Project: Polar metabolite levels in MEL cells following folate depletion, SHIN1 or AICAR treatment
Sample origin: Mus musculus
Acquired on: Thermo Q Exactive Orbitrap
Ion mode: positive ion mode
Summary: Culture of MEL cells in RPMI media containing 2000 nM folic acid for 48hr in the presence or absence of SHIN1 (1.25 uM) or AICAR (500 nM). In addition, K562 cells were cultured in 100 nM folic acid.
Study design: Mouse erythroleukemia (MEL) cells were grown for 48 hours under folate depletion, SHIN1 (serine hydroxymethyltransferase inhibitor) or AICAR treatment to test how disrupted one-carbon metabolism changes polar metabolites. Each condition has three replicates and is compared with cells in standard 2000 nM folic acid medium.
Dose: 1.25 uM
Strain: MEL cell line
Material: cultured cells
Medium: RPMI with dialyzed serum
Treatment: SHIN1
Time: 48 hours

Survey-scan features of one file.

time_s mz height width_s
190 134.045 3.1e6 9
191 90.055 3.4e7 13
191 120.066 3.0e7 13
191 103.047 2.9e7 10
191 102.055 1.2e7 6
191 406.115 9.0e6 10
191 180.087 6.1e6 11
191 234.097 5.6e6 27
191 192.079 3.2e6 14
191 405.119 2.4e6 10
191 97.040 1.8e6 10
193 217.087 1.7e6 13
194 192.087 5.3e8 13
194 391.152 2.2e7 8
194 218.083 7.6e6 13
194 390.156 5.2e6 8
195 174.076 9.8e6 13
195 495.126 6.1e6 10
195 160.061 4.9e6 19
195 132.066 4.7e6 14
195 214.069 4.3e6 13
195 141.066 3.9e6 11
195 319.131 3.5e6 10
195 494.130 3.0e6 10
195 295.064 2.7e6 14
197 296.061 1.1e7 13
197 392.100 9.8e6 10
198 192.097 2.1e6 6
199 391.104 2.4e6 13
200 350.125 4.5e7 9
200 349.129 1.0e7 9
200 454.099 5.3e6 9
200 453.103 2.8e6 9
200 384.157 2.8e6 11
201 500.179 3.4e6 9
203 428.157 1.8e6 9
203 340.105 2.9e6 10
204 382.115 4.9e6 14
204 369.103 2.2e6 24
205 272.060 1.4e7 20
205 210.061 3.9e6 20
205 367.103 3.7e6 13
205 294.099 3.4e6 11
205 215.017 2.4e6 13
205 431.102 2.4e6 19
207 588.139 2.5e6 16
207 173.042 2.4e6 17
208 326.125 2.2e8 15
208 325.129 5.5e7 15
208 309.099 2.8e7 15
208 430.099 1.5e7 19
208 368.100 1.4e7 14
208 484.164 1.1e7 14
208 291.088 9.9e6 15
208 429.103 7.7e6 18
208 308.103 7.1e6 13
208 483.168 5.9e6 13
208 277.073 4.8e6 14
208 331.081 4.3e6 17
208 271.064 3.5e6 20
208 255.034 2.0e6 21
208 587.142 1.9e6 17
209 290.093 2.2e6 13
210 133.050 5.4e6 14
210 203.067 1.7e6 20
211 151.060 7.6e6 13
211 119.034 1.9e6 13
213 343.131 4.0e7 14
213 342.134 9.9e6 14
213 114.074 6.2e6 6
213 127.087 3.0e6 17
213 501.170 2.1e6 13
213 232.082 1.9e6 20
213 365.113 2.2e6 16
214 185.092 2.2e8 19
217 167.082 1.1e7 19
217 188.056 9.3e6 14
217 380.136 2.3e6 14
218 222.097 1.5e7 17
218 207.074 8.0e6 20
218 354.120 8.0e6 10
218 271.110 5.8e6 11
218 169.061 4.5e6 19
218 149.071 4.0e6 17
218 398.110 2.2e6 14
220 95.061 7.1e6 14
220 187.072 4.9e6 19
221 113.071 3.2e8 13
221 267.050 3.0e6 26
221 312.110 2.8e6 13
221 114.068 2.3e6 14
221 318.082 2.1e6 29
225 170.081 1.3e7 13
225 118.123 7.3e6 17
225 364.088 3.5e6 17
225 319.114 3.2e6 17
225 347.061 3.0e6 18
227 262.092 2.2e6 19
231 150.076 1.1e7 29
231 168.066 2.8e6 13
231 127.050 2.5e6 17
233 171.077 8.1e6 20
233 131.034 3.8e6 10
234 243.098 8.7e6 20
237 217.082 6.7e6 17
237 343.064 4.9e6 49
238 310.113 2.5e6 18
239 338.108 5.1e6 27
241 180.087 1.9e8 12
241 249.072 2.0e6 20
250 180.087 2.4e8 26
250 252.108 1.4e7 17
250 157.097 3.6e6 20
250 87.052 3.0e6 7
250 284.060 2.1e6 32
251 182.091 2.3e6 34
253 105.063 7.1e6 13
253 162.076 3.0e6 40
254 181.090 1.6e7 34
256 161.056 8.2e6 16
256 120.066 5.5e6 19
256 220.082 3.7e6 21
257 302.071 4.4e6 13
257 368.136 3.6e6 13
257 386.147 2.6e6 10
258 203.053 4.7e6 16
264 130.050 4.4e6 19
266 143.082 2.2e7 19
267 215.103 1.1e7 40
267 370.135 3.0e6 19
271 199.072 1.4e7 17
271 191.067 4.9e6 17
271 141.114 2.7e6 19
273 217.082 5.0e7 17
273 167.045 2.6e6 16
274 137.035 1.9e6 16
274 263.084 1.8e6 14
274 335.106 2.0e6 18
276 113.071 2.9e6 7
277 261.108 2.3e6 21
278 245.027 2.6e7 26
278 118.066 3.1e6 99
278 261.001 3.0e6 22
278 410.110 2.3e6 18
278 491.025 1.7e6 14
278 447.106 1.7e6 14
280 240.072 5.7e7 18
280 205.035 1.2e7 18
280 387.034 1.9e6 14
280 382.079 7.6e6 14
282 381.083 2.0e6 14
283 220.118 2.6e7 33
283 470.095 2.2e7 13
283 469.099 5.3e6 13
283 188.056 3.5e6 16
283 344.045 2.4e6 33
284 475.051 6.1e6 18
284 354.103 2.2e6 29
284 289.056 5.4e6 18
284 278.087 4.0e6 18
284 353.117 2.8e6 31
286 155.045 3.3e6 19
286 241.155 2.7e6 26
286 245.096 2.6e6 31
288 618.148 2.3e6 16
290 628.175 3.4e6 17
294 176.114 1.4e8 17
294 166.087 6.9e7 19
294 129.105 5.1e7 17
294 120.081 3.4e7 19
294 175.111 1.1e7 17
294 128.102 3.9e6 17
294 368.100 1.7e6 26
295 201.087 3.0e7 34
295 111.081 2.7e6 17
297 222.097 2.3e6 6
301 150.076 2.3e6 30
305 254.125 1.9e6 17
308 318.082 1.8e6 48
308 231.098 1.7e6 19
313 148.061 2.7e7 39
313 132.102 3.4e6 7
313 183.077 2.2e6 19
314 120.066 1.1e7 30
314 130.159 2.1e6 20
319 173.092 2.1e7 7
319 282.119 5.6e6 30
321 104.071 1.7e6 111
323 173.092 2.8e7 10
323 148.061 2.4e7 10
323 202.071 2.7e6 19
324 247.093 8.9e6 17
327 111.055 2.4e7 16
327 129.066 2.1e7 12
329 139.119 3.6e7 10
329 250.092 4.0e6 3
329 222.097 2.8e6 6
330 308.098 9.5e6 21
333 132.102 5.9e7 19
333 139.119 4.3e7 12
333 148.061 1.8e7 13
333 330.080 2.4e6 22
333 138.116 1.7e6 19
334 86.097 1.3e7 6
342 162.076 2.3e7 7
346 162.076 3.6e7 4
349 139.119 1.6e7 7
349 338.342 2.5e6 65
350 185.092 2.4e6 7
353 130.050 5.0e6 29
356 116.071 2.1e6 29
356 186.076 1.9e6 22
358 162.076 4.2e7 22
358 304.150 2.8e6 22
358 145.050 1.8e6 29
359 133.105 3.7e6 19
360 163.080 2.8e6 29
360 259.093 2.0e6 42
362 132.102 5.7e7 20
362 139.119 3.9e7 19
362 86.097 1.7e7 19
362 231.098 1.1e7 20
362 92.110 6.4e6 19
362 118.086 5.6e6 19
362 102.055 2.6e6 9
363 217.082 1.8e6 17
368 307.114 3.6e6 29
369 150.059 4.3e6 7
373 148.061 3.5e6 14
375 173.056 6.0e6 33
375 192.051 3.3e6 33
379 205.097 5.8e6 19
379 188.071 5.0e6 19
381 133.032 1.8e6 22
382 102.055 1.3e7 33
382 120.066 1.3e7 33
382 156.072 1.3e7 22
382 150.059 1.0e7 22
382 138.049 3.5e6 22
384 203.103 2.6e7 16
392 222.097 4.4e6 19
392 186.076 3.3e6 19
392 341.156 2.1e6 15
394 204.087 7.7e6 22
394 244.079 3.9e6 23
397 159.077 7.3e6 15
397 141.066 6.0e6 16
402 224.113 2.7e6 18
405 212.095 1.9e7 146
405 177.087 2.3e6 15
413 146.045 2.4e6 16
417 307.114 4.3e6 23
420 173.056 4.2e6 16
420 195.038 3.7e6 14
422 329.096 1.7e6 21
431 122.084 8.7e6 9
431 146.165 4.8e6 29
431 170.129 4.2e6 12
431 165.051 2.6e6 28
431 117.074 2.6e6 7
433 201.040 3.3e6 16
436 130.050 3.3e6 11
436 331.064 2.0e6 8
437 271.093 1.6e7 8
438 116.071 3.0e8 7
438 124.100 1.9e7 14
438 118.086 1.7e7 18
438 189.040 1.5e7 11
438 129.018 4.1e6 11
438 77.091 4.1e6 11
438 204.051 3.8e6 9
438 157.061 3.4e6 11
438 231.098 2.7e6 11
438 211.022 2.5e6 9
438 190.108 2.4e6 11
438 72.081 2.1e6 14
438 186.040 2.0e6 9
438 352.124 2.0e6 7
438 143.034 2.0e6 9
440 116.067 2.8e6 9
442 116.071 5.4e8 11
442 122.084 1.0e8 14
442 70.065 1.0e7 16
442 134.061 5.5e6 11
442 75.076 3.0e6 18
442 306.082 2.4e6 8
442 117.068 2.3e6 16
445 117.074 3.3e7 14
445 121.081 3.3e6 18
447 292.114 4.2e6 8
447 241.155 3.6e6 18
447 194.103 3.0e6 14
447 145.025 2.9e6 14
449 177.051 5.9e6 14
454 247.093 5.4e7 16
454 261.108 1.4e7 11
454 74.097 1.8e6 21
455 366.097 2.6e6 13
456 122.082 1.6e7 9
456 263.076 5.2e6 17
456 192.051 3.4e6 16
456 176.056 2.8e6 14
458 192.109 4.5e7 14
458 182.081 3.9e7 14
458 165.055 8.4e6 14
458 136.076 7.7e6 11
458 174.085 7.5e6 14
458 145.100 6.8e6 14
458 191.106 2.6e6 14
458 123.044 2.5e6 11
458 130.068 1.8e6 14
463 89.035 5.2e6 7
463 238.073 1.7e6 14
465 354.103 2.6e7 17
465 206.103 9.3e6 14
465 376.085 4.4e6 34
465 189.087 4.3e6 16
470 89.035 4.8e7 9
471 257.027 3.5e6 11
472 162.113 9.6e6 14
472 349.088 2.7e6 23
472 252.072 2.0e6 11
472 154.057 2.0e6 14
474 89.035 7.4e7 14
474 177.062 1.3e7 14
479 146.165 2.3e6 21
481 264.108 1.3e7 10
481 266.069 6.9e6 11
481 104.071 2.6e6 46
481 246.097 2.1e6 14
481 385.129 1.7e6 11
484 252.108 4.7e6 10
484 234.097 2.0e6 14
489 261.108 4.1e7 11
490 173.092 4.8e6 16
493 172.067 1.6e8 16
493 166.054 1.0e8 16
493 149.027 8.2e6 16
493 171.064 7.3e6 16
493 198.089 7.1e6 14
493 174.063 7.1e6 16
495 154.044 1.1e7 16
499 203.067 5.6e7 11
499 279.119 1.9e7 9
499 185.056 1.4e7 11
499 167.045 4.4e6 11
499 137.035 3.1e6 11
499 155.045 1.7e6 14
501 296.098 2.1e6 15
502 171.113 3.8e6 268
502 173.056 2.8e6 23
502 234.077 2.2e6 34
502 180.087 2.1e6 30
502 150.076 1.8e6 20
503 344.091 2.0e6 10
504 178.071 8.6e7 11
504 247.057 9.6e6 11
504 160.061 5.2e6 11
505 295.051 2.6e6 15
506 104.107 3.2e7 16
506 298.094 2.1e7 15
506 159.027 1.5e7 14
506 314.054 7.6e6 11
506 297.098 5.0e6 15
506 319.009 2.1e6 11
506 154.071 2.1e6 11
507 254.070 1.6e7 12
509 254.051 2.7e6 8
509 148.061 2.1e6 30
510 333.093 4.1e6 11
511 303.050 5.4e6 18
513 331.077 3.9e6 11
513 166.071 3.7e6 27
515 212.095 6.8e7 14
515 219.098 2.0e7 11
515 174.040 6.3e6 9
515 147.040 5.9e6 9
515 233.077 4.1e6 11
515 265.103 4.0e6 9
515 192.051 4.0e6 9
515 291.052 3.4e6 6
515 308.079 3.4e6 6
515 239.139 2.9e6 30
515 277.103 2.6e6 9
515 713.068 2.5e6 9
515 194.103 2.5e6 30
515 711.071 2.4e6 9
515 715.065 2.3e6 9
515 195.062 2.3e6 23
515 338.342 2.1e6 27
515 407.094 1.8e6 9
515 160.024 1.8e6 16
518 147.029 6.3e6 11
518 203.053 5.3e6 9
518 234.061 4.4e6 7
518 104.071 3.5e6 23
518 232.043 2.7e6 11
518 159.040 2.4e6 11
518 198.098 2.2e6 9
522 120.066 4.2e7 16
